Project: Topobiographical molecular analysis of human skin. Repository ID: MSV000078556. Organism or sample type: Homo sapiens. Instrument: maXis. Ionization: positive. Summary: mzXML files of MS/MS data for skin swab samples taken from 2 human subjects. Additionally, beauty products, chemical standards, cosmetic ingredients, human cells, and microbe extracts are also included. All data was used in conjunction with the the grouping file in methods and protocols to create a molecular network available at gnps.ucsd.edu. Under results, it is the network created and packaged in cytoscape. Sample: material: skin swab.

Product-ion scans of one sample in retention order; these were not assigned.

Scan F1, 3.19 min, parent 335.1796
<pre>
  335.1821(100%)
  105.0336(28%)
  149.0593(25%)
  150.0630(16%)
  147.0450(16%)
  137.0565(11%)
  265.0941(11%)
  105.0668(10%)
  258.0844(10%)
  205.0771(10%)
  261.0440(10%)
  269.0808(10%)
  304.1085(10%)
  181.0927(9%)
  281.1694(9%)
  99.0421(9%)
  106.0360(9%)
  123.0502(9%)
  149.0965(9%)
  152.0606(9%)
  236.0765(9%)
  263.0909(9%)
  167.0721(9%)
  213.1207(9%)
  257.1430(9%)
  271.1655(9%)
  333.1658(9%)
  93.0667(8%)
  224.0455(8%)
  255.1575(8%)
  261.1532(8%)
  181.0470(6%)
</pre>

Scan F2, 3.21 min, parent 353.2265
<pre>
  353.2289(100%)
  351.1782(24%)
  335.2179(10%)
  126.9729(9%)
  185.1116(9%)
  155.0612(9%)
  159.0827(8%)
  231.0991(8%)
  277.1398(8%)
  127.0356(8%)
  245.9837(8%)
  319.1920(8%)
  93.0704(7%)
  121.1012(7%)
  129.0694(7%)
  182.0569(7%)
  203.0717(7%)
  238.0875(7%)
  106.0368(7%)
  107.0828(7%)
  119.0815(7%)
  142.1251(7%)
  164.0992(7%)
  181.0523(7%)
  193.0888(7%)
  239.1378(7%)
  303.1606(7%)
  100.0496(7%)
  115.9757(7%)
  133.0959(7%)
  135.1174(6%)
  197.0624(6%)
  283.0859(6%)
  317.2202(6%)
  173.1289(6%)
  186.1572(6%)
</pre>

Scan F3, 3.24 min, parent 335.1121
<pre>
  230.0689(100%)
  149.0587(67%)
  150.0607(29%)
  299.1912(22%)
  151.0613(20%)
  105.0354(20%)
  106.0356(19%)
  316.1292(17%)
  147.1148(16%)
  298.1512(16%)
  333.1663(16%)
  285.0655(14%)
  137.0982(14%)
  187.1051(14%)
  271.1555(14%)
  167.0746(13%)
  311.0994(13%)
  313.1647(13%)
  219.1237(13%)
  264.1269(13%)
  287.1110(13%)
  169.0695(12%)
  207.0519(12%)
  231.0651(12%)
  249.0391(12%)
  283.1846(12%)
  163.0389(12%)
  173.0902(12%)
  177.0513(12%)
  178.0686(12%)
  195.1442(12%)
  197.0063(12%)
  243.0615(11%)
  132.0910(11%)
  211.0677(11%)
  232.0704(11%)
</pre>

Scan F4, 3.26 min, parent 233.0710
<pre>
  199.0800(100%)
  201.0259(93%)
  105.0321(82%)
  115.0570(82%)
  109.1010(79%)
  146.0317(75%)
  177.0357(75%)
  193.0448(75%)
  204.1756(75%)
  95.0817(71%)
  181.1274(68%)
  217.0540(68%)
  159.0809(64%)
</pre>

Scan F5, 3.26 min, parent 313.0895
<pre>
  149.0585(100%)
  279.1357(51%)
  151.0380(49%)
  105.0335(26%)
  133.0629(24%)
  131.0486(21%)
  171.0790(18%)
  295.0779(18%)
  237.0943(17%)
  297.1464(15%)
  211.0706(14%)
  169.0508(14%)
  277.2167(13%)
  132.0553(12%)
  177.0920(11%)
  253.1176(11%)
  261.1835(11%)
  105.0688(11%)
  213.0858(11%)
  225.0908(11%)
  264.1206(10%)
  311.1452(10%)
  296.0804(10%)
  107.0500(10%)
  165.0693(10%)
  183.0806(10%)
  107.0878(9%)
  212.1408(9%)
  241.1375(9%)
  129.9746(9%)
  150.0583(9%)
  261.1228(8%)
  123.0387(8%)
  133.1041(8%)
  195.0666(8%)
  109.0250(7%)
</pre>

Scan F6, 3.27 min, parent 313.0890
<pre>
  149.0582(100%)
  105.0342(32%)
  151.0389(27%)
  169.0490(13%)
  209.1121(13%)
  311.1754(13%)
  252.1936(11%)
  161.0069(10%)
  311.2083(10%)
  203.0465(9%)
  226.0856(9%)
  269.0612(9%)
  153.0674(8%)
  211.1401(8%)
  243.1671(8%)
  286.1082(8%)
  295.0832(8%)
  107.0487(8%)
  109.1021(8%)
  128.0619(8%)
  211.0805(8%)
  189.1147(8%)
  267.0463(8%)
  283.0528(8%)
  302.1216(8%)
  241.1190(7%)
  241.1962(7%)
  99.0460(7%)
  106.0370(7%)
  150.0655(7%)
  152.0361(7%)
  178.0953(7%)
  197.1212(7%)
  215.1426(7%)
  276.1812(7%)
  153.0207(7%)
</pre>

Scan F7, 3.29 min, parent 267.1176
<pre>
  267.1190(100%)
  265.1359(20%)
  209.1131(18%)
  231.1335(18%)
  151.0691(12%)
  247.0777(12%)
  207.1004(11%)
  211.0647(10%)
  153.0918(9%)
  191.1042(9%)
  111.0784(9%)
  233.1565(8%)
  149.0977(8%)
  228.0356(8%)
  188.0990(7%)
  263.0551(7%)
  109.0663(7%)
  115.0526(7%)
  161.0572(7%)
  199.0237(7%)
  214.0909(7%)
  161.0987(7%)
  163.0770(7%)
  145.1033(6%)
  168.0190(6%)
  188.0772(6%)
  210.1183(6%)
  227.0369(6%)
  249.1839(6%)
  251.1650(6%)
  137.0633(6%)
  183.1368(6%)
  204.0986(6%)
  221.0945(6%)
  154.9102(6%)
  222.1506(6%)
</pre>

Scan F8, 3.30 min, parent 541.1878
<pre>
  207.0995(100%)
  225.1098(74%)
  165.0904(44%)
  161.0969(35%)
  388.1606(26%)
  181.0482(20%)
  387.1651(20%)
  137.0961(18%)
  369.1514(17%)
  208.1062(17%)
  109.1016(17%)
  133.0999(16%)
  226.1138(16%)
  209.0806(13%)
  337.1001(13%)
  539.2893(12%)
  137.0586(12%)
  243.1170(12%)
  145.0950(12%)
  189.0921(11%)
  247.0822(9%)
  109.0303(9%)
  162.1004(9%)
  213.0885(9%)
  285.0764(9%)
  500.9895(9%)
  339.1857(8%)
  256.9992(8%)
  111.0470(8%)
  149.0574(8%)
  259.1647(8%)
  333.1131(8%)
  143.0823(7%)
  221.0378(7%)
  297.8582(7%)
  299.1388(7%)
</pre>

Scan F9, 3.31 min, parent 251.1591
<pre>
  251.1611(100%)
  249.1446(13%)
  223.0941(6%)
  105.0769(6%)
  249.1111(4%)
  97.1052(4%)
  241.0170(4%)
  145.1033(4%)
  180.0666(4%)
  240.1135(4%)
  205.1254(4%)
  211.1110(4%)
  215.1429(4%)
  219.0620(4%)
  228.0447(4%)
  91.0529(3%)
  111.1183(3%)
  201.0737(3%)
  209.1139(3%)
  117.0015(3%)
  119.0837(3%)
  131.0921(3%)
  195.0988(3%)
  205.1652(3%)
  221.1118(3%)
  224.0632(3%)
  234.1041(3%)
  129.0762(3%)
  137.0983(3%)
  165.1272(3%)
  167.0669(3%)
  176.1530(3%)
  197.0681(3%)
  210.0753(3%)
  217.1037(3%)
  219.0914(3%)
</pre>

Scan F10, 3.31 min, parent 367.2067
<pre>
  365.1352(100%)
  367.2068(55%)
  251.1237(33%)
  365.1877(15%)
  309.1654(9%)
  349.1998(8%)
  149.0527(7%)
  187.0753(6%)
  245.0462(6%)
  305.1423(6%)
  252.1270(6%)
  291.1568(6%)
  332.1944(6%)
  223.1308(5%)
  203.1115(4%)
  111.0471(4%)
  152.0482(4%)
  97.0609(4%)
  233.0831(4%)
  249.0836(4%)
  276.0885(4%)
</pre>

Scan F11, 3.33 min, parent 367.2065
<pre>
  365.1353(100%)
  367.2058(52%)
  309.1670(26%)
  365.1950(23%)
  251.1250(17%)
  252.1297(12%)
  349.1903(7%)
  291.1521(7%)
  243.1027(6%)
  293.1357(5%)
  222.1271(5%)
  185.1157(5%)
  137.0587(5%)
  111.0387(4%)
  177.1334(4%)
</pre>

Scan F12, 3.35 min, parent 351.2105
<pre>
  351.2130(100%)
  349.1959(12%)
  333.2043(11%)
  349.1590(11%)
  235.0936(11%)
  293.1294(9%)
  199.0854(6%)
  169.1186(5%)
  271.1652(4%)
  127.0737(4%)
  202.0531(4%)
  125.0869(3%)
  165.1348(3%)
  297.1347(3%)
  315.1732(3%)
  185.1143(3%)
  192.0460(3%)
  303.1866(3%)
  343.1172(3%)
  122.0196(3%)
  219.9308(3%)
  225.0611(3%)
  251.1241(3%)
  289.0850(3%)
  95.0855(3%)
  197.0066(3%)
  275.1108(3%)
  331.1081(3%)
  206.1545(3%)
  236.1000(3%)
  242.0458(3%)
  277.1020(3%)
  305.1040(3%)
  128.0820(3%)
  137.0516(3%)
  143.1033(3%)
</pre>

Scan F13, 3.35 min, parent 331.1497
<pre>
  149.0599(100%)
  277.1793(24%)
  105.0323(20%)
  150.0660(17%)
  157.0630(17%)
  213.1116(15%)
  151.0742(14%)
  287.1237(14%)
  137.0589(13%)
  152.0629(13%)
  295.1890(11%)
  255.0997(10%)
  175.0727(9%)
  214.1192(9%)
  167.0751(8%)
  285.1090(8%)
  106.0430(8%)
  279.1936(8%)
  313.1458(8%)
  269.1261(8%)
  207.0889(8%)
  167.1440(7%)
  281.1091(7%)
  136.9981(7%)
  278.1768(7%)
  192.0873(6%)
  197.0634(6%)
  198.0992(6%)
  107.0868(6%)
  129.0551(6%)
  153.0648(6%)
  163.0719(6%)
  187.1227(6%)
  195.1055(6%)
  205.0626(6%)
  228.1107(6%)
</pre>

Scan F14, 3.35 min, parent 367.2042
<pre>
  365.1352(100%)
  367.2069(38%)
  309.1659(18%)
  251.1243(16%)
  365.1930(15%)
  291.1499(6%)
  171.1127(5%)
  252.1344(5%)
  347.1542(5%)
</pre>

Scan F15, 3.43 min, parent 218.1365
<pre>
  201.1110(100%)
  129.0531(32%)
  111.0426(17%)
  101.0585(12%)
  202.1165(10%)
  183.1005(9%)
</pre>

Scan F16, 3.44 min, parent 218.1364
<pre>
  201.1102(100%)
  111.0442(30%)
  129.0534(26%)
  202.1143(22%)
  101.0587(18%)
  183.1025(8%)
  200.0864(5%)
  212.1059(5%)
  149.0502(5%)
  99.0796(5%)
  141.0724(5%)
  137.0927(4%)
  147.0632(4%)
  177.0910(4%)
  184.1068(4%)
  196.0714(4%)
  102.0441(4%)
  105.0667(4%)
  131.0602(4%)
  159.1228(4%)
  175.0701(4%)
  201.1852(4%)
  102.0642(4%)
  121.0640(4%)
  189.0874(4%)
  202.0032(4%)
</pre>

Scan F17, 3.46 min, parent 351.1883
<pre>
  171.0625(100%)
  225.1126(84%)
  181.1313(60%)
  170.0558(58%)
  349.1588(55%)
  349.1960(47%)
  154.1250(37%)
  139.0385(31%)
  253.1036(25%)
  167.0662(24%)
  293.1285(23%)
  155.0320(22%)
  173.0950(21%)
  291.1643(21%)
  176.0897(19%)
  107.0918(18%)
  219.0973(18%)
  127.0378(16%)
  196.1036(16%)
  292.0742(16%)
  140.0377(16%)
  156.0407(16%)
  179.1075(16%)
  223.1505(16%)
  257.0376(16%)
  294.0585(16%)
  339.1003(16%)
  93.0321(15%)
  172.0652(15%)
  313.1788(15%)
  105.0327(14%)
  167.0926(14%)
  176.0633(14%)
  191.0531(14%)
  223.0881(14%)
  233.0952(14%)
</pre>

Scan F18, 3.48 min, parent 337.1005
<pre>
  337.1045(100%)
  335.1812(28%)
  335.1419(6%)
  275.1181(5%)
  155.0860(5%)
  177.0460(4%)
  189.0465(4%)
  103.0528(4%)
  173.0583(4%)
  191.1502(4%)
  298.1707(4%)
  109.0657(4%)
  190.1004(4%)
  211.0619(4%)
  215.1746(4%)
  307.0953(4%)
  152.0384(4%)
  154.9474(4%)
  194.0737(4%)
  197.0820(4%)
  207.0662(4%)
  215.1075(4%)
  290.1407(4%)
  302.1352(4%)
  335.2294(4%)
  125.0959(3%)
  147.0473(3%)
  151.0402(3%)
  151.1108(3%)
  175.1070(3%)
  265.0097(3%)
  285.0597(3%)
  291.1576(3%)
  321.2058(3%)
  116.0614(3%)
  129.0661(3%)
</pre>

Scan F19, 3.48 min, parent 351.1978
<pre>
  171.0623(100%)
  181.1316(67%)
  349.1972(60%)
  154.1218(49%)
  225.1125(47%)
  349.1655(37%)
  170.0559(28%)
  139.0373(23%)
  127.0374(21%)
  155.0333(20%)
  182.1343(19%)
  293.1674(19%)
  198.0405(17%)
  155.1289(16%)
  253.1049(16%)
  317.2061(15%)
  290.1425(14%)
  111.0394(14%)
  316.1872(14%)
  123.0761(13%)
  193.0862(13%)
  156.0377(13%)
  189.1257(13%)
  221.0809(13%)
  251.2030(13%)
  293.2068(13%)
  334.0959(13%)
  107.0671(12%)
  112.0844(12%)
  149.0575(12%)
  187.0100(12%)
  226.1201(12%)
  268.1715(12%)
  269.1425(12%)
  295.0981(12%)
  302.1560(12%)
</pre>

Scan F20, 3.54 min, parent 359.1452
<pre>
  163.0738(100%)
  105.0333(45%)
  327.1230(15%)
  164.0746(11%)
  185.1171(11%)
  317.1191(11%)
  357.1220(9%)
  179.0011(7%)
  268.0934(7%)
  271.1392(7%)
  273.1135(7%)
  267.0741(7%)
  290.1848(7%)
  129.0646(6%)
  136.0829(6%)
  157.0625(6%)
  173.1159(6%)
  259.1617(6%)
  326.1382(6%)
  142.0968(6%)
  169.0928(6%)
  270.1057(6%)
  275.1544(6%)
  295.2052(6%)
  123.1158(6%)
  226.0645(6%)
  113.0273(6%)
  129.0876(6%)
  171.1466(6%)
  196.0535(6%)
  223.0703(6%)
  239.0211(6%)
  247.0671(6%)
  269.0806(6%)
  301.1236(6%)
  307.1848(6%)
</pre>

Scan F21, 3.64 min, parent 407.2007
<pre>
  407.2011(100%)
  293.1385(15%)
  163.0668(13%)
  165.0871(13%)
  327.1262(12%)
  252.1238(11%)
  251.1209(11%)
  153.0549(11%)
  373.1802(10%)
  198.1524(10%)
  147.0448(9%)
  192.0983(9%)
  137.0966(8%)
  205.1395(8%)
  405.2180(8%)
  209.1598(8%)
  382.1169(8%)
  201.0454(8%)
  368.1090(8%)
  193.1180(7%)
  315.8548(7%)
  154.1712(7%)
  158.1062(7%)
  245.0429(7%)
  246.0897(7%)
  247.1638(7%)
  302.2077(7%)
  208.0715(7%)
  211.0387(7%)
  214.9762(7%)
  235.0662(7%)
  241.0940(7%)
  246.1927(7%)
  326.1165(7%)
  341.1277(7%)
  360.0932(7%)
</pre>

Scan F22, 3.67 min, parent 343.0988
<pre>
  163.0744(100%)
  105.0329(78%)
  164.0776(24%)
  106.0358(12%)
  293.2158(11%)
  141.0889(9%)
  267.1572(9%)
  181.0484(8%)
  178.0809(8%)
  115.0377(7%)
  153.0918(7%)
  191.1048(7%)
  217.1628(7%)
  255.1412(7%)
  325.1993(7%)
  328.1769(7%)
  227.1657(7%)
  105.0702(7%)
  309.1973(7%)
  341.1607(7%)
  115.0740(7%)
  123.1069(7%)
  187.0045(7%)
  205.1224(7%)
  303.1796(7%)
  309.1737(7%)
  327.2124(7%)
  337.0639(7%)
  107.0436(6%)
  110.0999(6%)
  137.0912(6%)
  168.0395(6%)
  291.1923(6%)
  311.2153(6%)
  327.1765(6%)
  114.1035(6%)
</pre>

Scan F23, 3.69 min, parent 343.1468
<pre>
  163.0742(100%)
  105.0325(61%)
  155.1053(32%)
  164.0785(17%)
  309.2072(13%)
  113.0577(9%)
  109.0968(8%)
  209.1153(8%)
  99.0467(7%)
  307.1823(7%)
  311.2229(7%)
  127.1141(6%)
  153.0871(6%)
  271.1750(6%)
  288.1696(6%)
  224.1196(6%)
  226.0525(6%)
  277.1961(6%)
  341.1654(6%)
  117.0703(5%)
  125.0914(5%)
  173.1126(5%)
  258.0938(5%)
  137.0985(5%)
  177.1544(5%)
  243.1079(5%)
  249.1808(5%)
  106.0368(5%)
  121.0651(5%)
  134.0633(5%)
  225.1477(5%)
  230.1481(5%)
  247.0919(5%)
  268.1942(5%)
  277.0935(5%)
  122.0328(5%)
</pre>

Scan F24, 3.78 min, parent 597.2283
<pre>
  417.1515(100%)
  191.0695(79%)
  181.0486(75%)
  167.0709(41%)
  263.0885(38%)
  264.0952(25%)
  385.1275(22%)
  418.1577(22%)
  163.0745(20%)
  387.1396(19%)
  357.1312(18%)
  547.1880(16%)
  173.0585(16%)
  192.0755(16%)
  399.1394(14%)
  133.0617(14%)
  131.0506(14%)
  161.0595(13%)
  209.0790(13%)
  147.0450(12%)
  134.0658(12%)
  153.0527(12%)
  221.0806(12%)
  127.0739(11%)
  119.0496(11%)
  281.1646(11%)
  283.1507(11%)
  337.1043(11%)
  148.0502(11%)
  260.0813(10%)
  367.1117(10%)
  411.2606(10%)
  223.0955(10%)
  293.0744(10%)
  369.1354(10%)
  179.0683(10%)
</pre>

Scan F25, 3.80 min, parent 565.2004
<pre>
  355.1175(100%)
  356.1212(39%)
  385.1278(39%)
  252.0744(33%)
  153.0543(32%)
  323.0902(26%)
  367.1192(23%)
  295.0947(19%)
  265.0826(16%)
  179.0705(15%)
  245.0725(15%)
  246.0600(13%)
  281.0788(13%)
  229.0811(13%)
  335.1844(13%)
  353.0919(12%)
  237.0946(12%)
  264.0745(12%)
  324.0946(12%)
  224.0828(12%)
  541.3231(11%)
  121.0621(11%)
  194.0718(11%)
  293.0770(11%)
  307.0943(11%)
  250.0618(10%)
  225.0923(10%)
  253.0845(10%)
  298.0842(10%)
  213.0571(10%)
  223.0766(10%)
  267.1029(10%)
  280.0659(10%)
  387.1535(10%)
  563.2230(10%)
  496.2804(10%)
</pre>

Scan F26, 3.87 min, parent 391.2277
<pre>
  373.2212(100%)
  231.1219(42%)
  355.2123(39%)
  217.1416(32%)
  213.1083(24%)
  389.1956(18%)
  262.1184(17%)
  157.0856(16%)
  374.2229(16%)
  175.0952(12%)
  356.2184(10%)
  125.0967(9%)
  195.1025(9%)
  245.1371(9%)
  149.0600(8%)
  149.0947(8%)
  227.1335(8%)
  163.0364(8%)
  199.1360(7%)
  211.0822(7%)
  335.2016(7%)
  357.2213(6%)
  143.1046(6%)
  131.0828(6%)
  271.0802(6%)
  129.0753(5%)
  209.1513(5%)
  217.0802(5%)
  377.3224(5%)
  389.1512(5%)
  149.1304(5%)
  165.0978(5%)
  217.1037(5%)
  353.2299(5%)
  91.0542(5%)
  145.0986(5%)
</pre>

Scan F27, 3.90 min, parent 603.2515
<pre>
  365.1349(100%)
  366.1383(19%)
  261.1093(14%)
  125.0591(5%)
  367.1376(5%)
  221.1287(5%)
  123.0760(5%)
  355.1281(5%)
  271.1750(4%)
  363.1784(4%)
  366.1905(4%)
</pre>

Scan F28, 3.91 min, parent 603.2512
<pre>
  365.1356(100%)
  387.1454(25%)
  367.2041(17%)
  367.1411(15%)
  261.1101(15%)
  363.1732(15%)
  141.0927(14%)
  179.1073(12%)
  259.0962(12%)
  366.1371(11%)
  489.2794(11%)
  131.0828(10%)
  149.0550(10%)
  203.1235(10%)
  455.6762(10%)
  159.1127(10%)
  123.0804(10%)
  159.0776(9%)
  225.0938(9%)
  179.0727(9%)
  134.1024(9%)
  151.0362(9%)
  189.0928(9%)
  315.6815(9%)
  316.2081(9%)
  324.1948(9%)
  500.3087(9%)
  515.8994(9%)
  105.0381(8%)
  207.0946(8%)
  263.0797(8%)
  484.1607(8%)
  493.0334(8%)
  507.9822(8%)
  110.0332(8%)
  183.0130(8%)
</pre>

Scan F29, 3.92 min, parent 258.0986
<pre>
  239.1265(100%)
  163.0742(84%)
  105.0316(27%)
  142.0919(21%)
  91.0522(19%)
  164.0792(18%)
  251.1082(18%)
  227.1267(17%)
  256.1487(16%)
  217.0879(16%)
  225.1510(15%)
  243.1605(15%)
  207.1375(13%)
  215.0082(13%)
  245.0844(13%)
  143.0771(13%)
  223.1562(13%)
  142.1132(12%)
  181.1164(12%)
  185.1115(12%)
  199.0657(12%)
  238.0904(12%)
  238.1610(12%)
  247.1043(12%)
  172.0814(11%)
  233.1527(11%)
  240.1303(11%)
  241.1455(8%)
</pre>

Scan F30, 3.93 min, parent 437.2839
<pre>
  437.2864(100%)
  435.2718(24%)
  435.2391(16%)
  105.0340(15%)
  321.1665(10%)
  275.1619(10%)
  169.0824(7%)
  386.2672(7%)
  99.0420(7%)
  215.1395(7%)
  284.1474(7%)
  128.1135(7%)
  420.1738(7%)
  183.1045(6%)
  355.1342(6%)
  123.0386(6%)
  185.1333(6%)
  250.1390(6%)
  283.0960(6%)
  124.0418(6%)
  193.0778(6%)
  279.1526(6%)
  427.6812(6%)
  107.0815(5%)
  353.1438(5%)
  153.0881(5%)
  175.1043(5%)
  189.0929(5%)
  225.0880(5%)
  239.1163(5%)
  308.1886(5%)
  340.0308(5%)
  385.2636(5%)
  418.1143(5%)
  117.0681(5%)
  121.1012(5%)
</pre>

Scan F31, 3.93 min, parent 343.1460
<pre>
  163.0748(100%)
  105.0321(46%)
  164.0753(14%)
  249.1840(8%)
  291.1940(7%)
  309.2034(7%)
  305.1719(6%)
  185.1171(6%)
  166.0789(6%)
  209.1519(5%)
  307.1250(5%)
  109.0636(5%)
  163.1064(5%)
  192.1149(5%)
  205.0570(5%)
  205.1282(5%)
  267.0558(5%)
  193.0861(5%)
  292.2101(5%)
  101.0584(5%)
  113.0589(5%)
  269.0773(5%)
  288.1701(5%)
  106.0382(4%)
  233.1650(4%)
  243.1761(4%)
  91.0522(4%)
  105.0659(4%)
  151.1132(4%)
  181.1246(4%)
  191.1406(4%)
  205.1538(4%)
  249.1495(4%)
  251.0769(4%)
  257.1937(4%)
</pre>

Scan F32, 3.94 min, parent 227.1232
<pre>
  227.1247(100%)
  149.0593(20%)
  127.1111(8%)
  123.0817(7%)
  105.0324(6%)
  209.1530(6%)
  191.1436(5%)
  109.0983(4%)
  167.1062(4%)
  99.0467(4%)
  137.9867(4%)
  225.1544(4%)
  127.0736(4%)
  169.1266(4%)
  188.0856(4%)
  167.1406(3%)
  193.1057(3%)
  197.0627(3%)
  119.0470(3%)
  129.0876(3%)
  191.0501(3%)
  125.0921(3%)
  212.1321(3%)
  219.0180(3%)
  150.0608(3%)
  179.0065(3%)
  159.0252(3%)
  163.1127(3%)
  211.0910(3%)
  107.0862(3%)
  155.1074(3%)
  173.1328(3%)
  191.1037(3%)
  207.1379(3%)
  217.1009(3%)
  147.1149(3%)
</pre>

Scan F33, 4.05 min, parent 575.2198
<pre>
  337.1033(100%)
  261.1105(47%)
  338.1067(38%)
  335.1805(9%)
  340.0712(9%)
  358.0791(8%)
  211.0705(7%)
  337.1678(7%)
  481.2842(7%)
  339.1052(7%)
  413.2379(6%)
  323.1775(6%)
  121.0618(6%)
  165.0710(6%)
  311.0482(6%)
  177.0542(5%)
  239.1224(5%)
  275.1576(5%)
  288.1224(5%)
  328.1302(5%)
  356.1615(5%)
  557.6797(5%)
  131.0814(5%)
  162.0959(5%)
  194.0764(5%)
  240.1719(5%)
  262.1125(5%)
  268.1388(5%)
  415.2693(5%)
  442.2804(5%)
  119.0512(5%)
  179.0728(5%)
  180.0399(5%)
  213.0653(5%)
  263.1971(5%)
  271.1718(5%)
</pre>

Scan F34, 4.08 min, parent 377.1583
<pre>
  258.1003(100%)
  259.1002(12%)
  149.0595(10%)
  295.0823(9%)
  313.0932(8%)
  341.1973(7%)
  179.0020(6%)
  277.0763(5%)
  197.0827(5%)
  105.0327(5%)
  375.1831(4%)
</pre>

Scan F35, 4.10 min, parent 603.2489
<pre>
  365.1355(100%)
  261.1102(29%)
  366.1369(24%)
  125.0603(7%)
  205.0826(6%)
  495.0842(6%)
  269.1758(5%)
  433.8500(5%)
  261.1626(5%)
  134.0634(5%)
  156.0754(5%)
  367.1407(5%)
  499.7622(5%)
  547.3218(5%)
  175.1096(4%)
  453.6755(4%)
  467.2503(4%)
  91.0560(4%)
  335.1759(4%)
  568.5876(4%)
  107.0511(4%)
  267.1663(4%)
  370.7152(4%)
  374.2107(4%)
  532.3101(4%)
</pre>

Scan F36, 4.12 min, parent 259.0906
<pre>
  259.0935(100%)
  105.0299(14%)
  147.1170(10%)
  164.0769(9%)
  207.1342(7%)
  167.1465(7%)
  136.0502(7%)
  127.0042(6%)
  218.0947(6%)
  149.0913(6%)
  165.0760(6%)
  132.9560(6%)
  102.0460(5%)
  121.0989(5%)
  96.9733(5%)
  171.0267(5%)
  184.1066(5%)
  213.0390(5%)
  109.0655(5%)
  145.1128(5%)
  159.9665(5%)
  163.0717(5%)
  174.1216(5%)
  191.0580(5%)
  195.1107(5%)
  197.1739(5%)
  225.1147(5%)
  225.1415(5%)
  257.1808(5%)
  257.2444(5%)
  227.1701(4%)
</pre>

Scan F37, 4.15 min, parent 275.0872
<pre>
  275.0877(100%)
  273.1845(10%)
  183.0630(10%)
  116.0294(9%)
  257.1939(8%)
  106.0779(8%)
  171.0998(8%)
  151.0815(7%)
  155.1108(7%)
  202.1268(7%)
  235.1061(7%)
  256.1619(7%)
  257.1559(7%)
  217.0810(6%)
  229.1300(6%)
  257.2481(6%)
  149.0625(6%)
  219.1232(6%)
  243.1154(6%)
  105.0321(6%)
  151.1157(6%)
  249.2250(6%)
  258.1514(6%)
  268.1488(6%)
  273.1562(6%)
  159.1170(6%)
  222.9932(6%)
  223.1239(6%)
  251.0991(6%)
  255.1161(6%)
  107.0898(5%)
  153.0871(5%)
  197.0933(5%)
  213.0771(5%)
  215.0201(5%)
  250.1455(5%)
</pre>

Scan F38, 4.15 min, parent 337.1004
<pre>
  337.1028(100%)
  335.1766(13%)
  335.2189(11%)
  129.0695(8%)
  107.0857(7%)
  173.1353(7%)
  187.0020(7%)
  238.1583(7%)
  103.0549(6%)
  133.0823(6%)
  137.0960(6%)
  157.0956(6%)
  167.1158(6%)
  233.1197(6%)
  277.1798(6%)
  225.1151(6%)
  240.0736(6%)
  209.0882(6%)
  279.1528(6%)
  318.1702(6%)
  113.0971(6%)
  138.0638(6%)
  214.0097(6%)
  234.1133(6%)
  321.2095(6%)
  129.0492(5%)
  145.0962(5%)
  152.0949(5%)
  215.1076(5%)
  227.1630(5%)
  234.9994(5%)
  299.0401(5%)
  320.1867(5%)
</pre>

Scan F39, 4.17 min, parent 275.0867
<pre>
  275.0884(100%)
  242.0924(11%)
  259.2097(10%)
  227.1061(8%)
  255.0653(7%)
  149.0989(7%)
  169.1187(6%)
  245.1334(6%)
  149.1280(6%)
  191.0801(6%)
  236.1070(6%)
  151.1157(6%)
  174.1009(6%)
  214.1231(6%)
  231.1023(6%)
  115.0719(6%)
  155.1006(6%)
  221.1119(6%)
  135.1129(5%)
  171.1128(5%)
  190.0566(5%)
  217.1360(5%)
  223.1624(5%)
  117.0682(5%)
  211.0649(5%)
  244.0638(5%)
  173.1343(5%)
  179.1820(5%)
  200.0461(5%)
  215.0580(5%)
  233.0559(5%)
  233.1044(5%)
  234.0220(5%)
  266.0854(5%)
</pre>

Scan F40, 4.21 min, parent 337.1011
<pre>
  337.1031(100%)
  335.1781(11%)
  335.2271(7%)
  149.1328(6%)
  197.0095(6%)
  259.1724(6%)
  240.0303(5%)
  165.0887(5%)
  321.1968(5%)
  334.1359(5%)
  317.1850(5%)
  167.1003(5%)
  203.1399(5%)
  219.0767(5%)
  246.0930(5%)
  267.0722(5%)
  288.0888(5%)
  310.0448(5%)
  103.0589(5%)
  191.0857(5%)
  201.0935(5%)
  220.0489(5%)
  331.1516(5%)
  125.0981(4%)
  135.0782(4%)
  144.1136(4%)
  163.0771(4%)
  183.1020(4%)
  189.1298(4%)
  221.0912(4%)
  231.0962(4%)
  235.1119(4%)
  236.1130(4%)
  279.1028(4%)
  283.1664(4%)
  126.0963(4%)
</pre>
